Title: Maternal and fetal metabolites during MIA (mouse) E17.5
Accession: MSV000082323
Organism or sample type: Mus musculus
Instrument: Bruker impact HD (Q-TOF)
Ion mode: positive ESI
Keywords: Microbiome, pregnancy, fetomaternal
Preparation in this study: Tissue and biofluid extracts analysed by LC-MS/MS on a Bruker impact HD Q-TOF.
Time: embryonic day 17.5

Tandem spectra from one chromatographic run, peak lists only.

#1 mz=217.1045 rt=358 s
high (over 30%): 217.1055
mid (5 to 30%): 174.9561	199.1436	202.1042	211.9937

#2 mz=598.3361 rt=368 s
high (over 30%): 162.0540	208.0593
mid (5 to 30%): 190.0502	191.0515	209.0611	355.2643	598.3322
low (up to 5%): 123.1194	148.0376	161.1295	163.0614	182.0854	282.8522	337.2531	356.2634	373.2770	391.2790	572.2831	575.2979	577.3087	580.3293

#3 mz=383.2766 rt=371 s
high (over 30%): 383.2768
mid (5 to 30%): 83.0865	97.0312	136.0840	137.1351	178.9629	183.1355	219.1332	219.1722	224.1630	229.1929	232.1302	255.2031	256.2114	267.1033	283.2424	343.2457	343.2668	344.2681	357.2308	367.2758	381.2624

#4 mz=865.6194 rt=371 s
high (over 30%): 343.2631	361.2752
mid (5 to 30%): 135.1166	159.1148	163.1490	187.1466	191.1778	203.1811	233.1522	325.2498	326.2572	344.2691	355.2714	362.2717	373.2829	379.2879	391.2824	413.2716	423.3263	469.3294	470.3350	488.3476

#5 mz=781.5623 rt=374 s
high (over 30%): 355.2639	373.2715	391.2835	392.2869
mid (5 to 30%): 145.1012	309.2592	310.2615	316.2899	319.2373	356.2682	374.2752
low (up to 5%): 143.0876	145.0515	199.1510	201.1641	213.1611	245.1548	337.2523	357.2731	371.2520	375.2816	393.2931

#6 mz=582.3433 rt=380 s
high (over 30%): 146.0593	174.0528	192.0654
mid (5 to 30%): 137.0571	140.0650	147.0625	171.0796	175.0573	288.2034	335.1181	350.9583	423.2625	490.1706	503.2632	531.3983	539.3077	541.2546	543.2945	557.2791	563.3561	579.2845	580.3433

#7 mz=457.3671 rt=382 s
high (over 30%): 175.1476	205.1579	207.1737	233.1894	421.3461	439.3536	457.3692
mid (5 to 30%): 111.0802	147.1157	149.1319	159.1171	161.1334	173.1329	177.1660	189.1638	193.1577	215.1792	219.1738	245.1877	409.3460	422.3519	440.3610

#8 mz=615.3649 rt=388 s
high (over 30%): 162.0551	208.0617
mid (5 to 30%): 147.1178	176.1561	190.0489	208.0123	230.0406	325.0922	355.2628	356.2654	413.2781	455.1781	532.3409	535.3362	575.2620	580.3409	589.2219	598.3321	599.3367	613.2634	613.4138	613.8486

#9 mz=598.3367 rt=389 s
high (over 30%): 162.0540	208.0594	355.2652
mid (5 to 30%): 145.1032	146.0617	163.0590	190.0477	209.0621	227.1829	356.2692	580.3246
low (up to 5%): 133.1129	147.0614	147.1160	183.1159	247.1677	473.1411	481.3230	514.3393	577.3080	595.3316	596.4268

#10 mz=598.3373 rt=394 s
high (over 30%): 162.0548	208.0593
mid (5 to 30%): 163.0558	190.0492	192.0708	209.0622	209.1325	247.1714	288.2868	355.2587	595.3676
low (up to 5%): 80.9452	144.0466	148.0357	177.0514	197.1251	248.1760	356.2669	421.1646	573.2640	591.3097	596.3617

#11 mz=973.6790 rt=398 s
high (over 30%): 469.3267
mid (5 to 30%): 109.1013	164.1489	187.1502	189.1653	191.1784	203.1755	217.1956	233.1598	251.1312	279.1612	299.2530	300.2591	423.3208	470.3333	483.3470	484.2667	484.3675	487.3404	511.3311	969.8849	973.6876

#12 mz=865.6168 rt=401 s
high (over 30%): 357.2798	455.3173	473.3242
mid (5 to 30%): 135.1154	175.1466	177.1624	187.1453	189.1616	191.1777	203.1797	229.1285	233.1646	358.2825	375.2850	381.3203	409.3082	410.3141	427.3138	456.3194	471.3056	473.2365	474.3310

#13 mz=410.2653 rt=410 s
high (over 30%): 355.2686	410.2638
mid (5 to 30%): 84.0774	88.0194	91.0544	165.1254	207.0069	227.1857	234.1914	238.2512	240.1426	240.2657	256.2620	281.0391	283.1906	331.7531	357.2776	364.2960	365.2820	401.7094	405.1607	408.3130

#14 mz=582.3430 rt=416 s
high (over 30%): 146.0604	192.0653	355.2619
mid (5 to 30%): 128.0497	174.0542	193.0700	356.2668	582.3494
low (up to 5%): 133.1011	142.0281	147.0620	157.1036	159.1175	175.0588	245.1495	255.2073	327.2314	373.2758	533.3160	546.3239	561.3071	564.3319

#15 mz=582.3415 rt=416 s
high (over 30%): 146.0601	192.0643	355.2635
mid (5 to 30%): 174.0537	193.0690	356.2639	515.3072	564.3383	580.3966	582.3388
low (up to 5%): 128.0448	132.0432	133.1025	145.0616	175.0636	199.1490	247.1654	254.2020	441.3753	479.2882	497.2947	561.3173

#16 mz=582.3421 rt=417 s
high (over 30%): 146.0596	174.0539	192.0641	355.2605
mid (5 to 30%): 193.0700	356.2687	533.3146	561.3073	564.3388
low (up to 5%): 128.0473	146.0947	161.1338	169.1026	239.1837	335.1314	357.2714	373.2726	431.8193	497.2925	515.3008	546.3226	563.3199

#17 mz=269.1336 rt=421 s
high (over 30%): 136.9310	146.9740	170.9122	172.9524	213.9561	214.9611	225.2241	226.9438	231.9694	244.9485
mid (5 to 30%): 85.0992	99.1154	111.1146	124.1194	137.1208	174.9092	199.0958	199.1305	207.0062	211.1432	248.1066	256.7931

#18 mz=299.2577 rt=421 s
high (over 30%): 282.2810	299.2535
mid (5 to 30%): 81.0711	87.0428	95.0814	96.0773	109.0990	121.1397	125.0926	128.8600	129.8885	151.1531	169.0955	197.2116	239.9695	252.2632	254.2846	265.1743	266.2845	272.3047	284.2926	297.2393

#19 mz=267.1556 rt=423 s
high (over 30%): 267.1546
mid (5 to 30%): 85.0983	97.1011	170.9092	180.9091	188.8988	188.9242	193.9273	210.9723	213.9497	221.0306	227.2341	233.1833	244.9560	251.9668	255.1249	265.2645
low (up to 5%): 187.9286

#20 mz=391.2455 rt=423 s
high (over 30%): 391.2454
mid (5 to 30%): 81.0707	95.0848	99.0425	122.9069	125.1016	178.0569	199.1068	205.1407	215.1791	217.1672	283.2615	285.2002	371.2236	389.2337
low (up to 5%): 110.0705	175.1432	215.1128	218.0759	222.1202	226.9412	284.7532

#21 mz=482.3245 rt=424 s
high (over 30%): 104.1057	184.0710	482.3264
mid (5 to 30%): 85.1017	93.0702	125.0010	185.0759	258.1099	313.2776	338.2768	369.2706	464.3151	480.3407
low (up to 5%): 110.1048	121.0612	125.1333	164.0855	192.0439	261.2214	413.3065	423.3159	434.1757

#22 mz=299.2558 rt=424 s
high (over 30%): 254.2858	284.2941
mid (5 to 30%): 81.0704	95.0851	240.2698	266.2838	282.2845
low (up to 5%): 134.0765	135.1220	256.2724	266.2516	289.2461

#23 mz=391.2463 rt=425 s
high (over 30%): 391.2467
mid (5 to 30%): 91.0563	109.0629	215.0181	376.1973	389.2335
low (up to 5%): 133.0656	171.0769	179.1466	184.0764	209.1473	222.1188	223.1727	225.1908	234.0143	234.1222	253.1976	255.1878	298.9558	330.1159	377.2616	389.7213

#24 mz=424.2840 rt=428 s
high (over 30%): 422.3243
mid (5 to 30%): 85.0290	109.1022	112.0881	119.0823	124.0388	131.0839	135.1131	140.0310	147.1138	173.1273	175.1491	183.1177	189.1542	201.1699	203.1377	215.1786	349.2905	367.2992	406.2979	406.3405	407.3373

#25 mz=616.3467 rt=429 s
high (over 30%): 286.0691	575.3008	591.3560	616.3530
mid (5 to 30%): 127.0370	140.0688	141.0725	186.9135	243.0263	250.0444	313.2688	362.2910	471.3447	573.3106	576.3203	577.2919	592.3563	593.3200	594.3087	598.3326	609.3647	613.4003

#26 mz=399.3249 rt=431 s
high (over 30%): 399.3284
mid (5 to 30%): 81.0698	95.0846	123.1190	135.1144	149.1328	151.1472	161.1292	163.1472	164.1502	177.1650	187.1438	211.1666	219.1664	271.2123	353.3173	354.3296	356.6928	380.3130	381.3181	382.2550	397.3258

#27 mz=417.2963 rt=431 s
high (over 30%): 106.0503	145.0603	163.0698	237.2188	312.2539	399.2871
mid (5 to 30%): 266.2529	267.2513	284.2664	294.2445	313.2588	400.2942	403.2875	415.2448	417.2902
low (up to 5%): 116.0336	238.2208	292.0858	312.7065	320.1812	374.3291	415.2021

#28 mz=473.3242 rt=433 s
high (over 30%): 121.1001	173.1335	175.1478	177.1644	187.1530	193.1585	203.1781	207.1650	299.2567	409.3040	427.3212	473.3274
mid (5 to 30%): 161.1303	175.1082	177.1255	191.1393	215.1425	300.2579	311.0037	407.2939	410.3148	425.3170

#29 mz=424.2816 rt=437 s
high (over 30%): 252.2680	424.2837
mid (5 to 30%): 84.0798	95.0889	133.1024	173.0959	177.1625	184.0679	185.1305	203.1436	253.1949	267.2113	270.2784	296.1753	307.1261	328.2067	364.0723	365.2870	405.2955	407.2357	413.2515	422.3228

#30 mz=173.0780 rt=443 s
high (over 30%): 173.0779
mid (5 to 30%): 88.9674	128.9814	137.9620	149.9420	149.9610	153.9597	155.9739	156.9725
